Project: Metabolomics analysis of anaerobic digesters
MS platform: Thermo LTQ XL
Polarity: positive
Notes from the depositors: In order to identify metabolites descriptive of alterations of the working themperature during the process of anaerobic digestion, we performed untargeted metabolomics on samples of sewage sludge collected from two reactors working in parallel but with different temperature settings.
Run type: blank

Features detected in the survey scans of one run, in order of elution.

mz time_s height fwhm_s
123.091 1320 3.5e5 3
286.108 1320 2.2e4 7
286.098 1320 8.1e3 20
479.279 1320 7.5e3 8
399.999 1320 6.7e3 13
218.996 1320 6.3e3 13
164.106 1321 1.1e5 4
325.073 1321 2.4e4 21
114.091 1321 1.3e4 30
523.302 1322 8.0e3 14
123.091 1323 3.4e5 4
260.044 1324 8.2e3 20
164.124 1324 7.1e3 5
482.405 1324 6.6e3 10
153.090 1325 7.7e3 27
95.060 1325 6.2e3 11
224.186 1325 5.9e3 6
164.131 1326 9.5e3 9
56.049 1326 8.7e3 7
571.220 1326 8.2e3 9
164.140 1328 1.6e4 12
166.106 1328 2.8e5 99
164.106 1328 1.1e5 13
59.060 1328 2.6e4 8
83.060 1328 1.1e4 8
199.001 1328 6.7e3 11
81.987 1330 2.9e4 12
372.347 1330 8.3e3 17
193.144 1330 6.8e3 6
370.332 1330 6.5e3 7
523.300 1330 6.0e3 5
277.104 1330 5.8e3 13
326.067 1331 2.0e4 28
358.368 1331 1.1e4 17
112.895 1332 1.5e4 26
274.274 1332 1.2e4 60
286.107 1333 2.3e4 12
166.113 1333 1.9e4 14
117.113 1334 2.4e4 19
181.978 1334 6.4e3 9
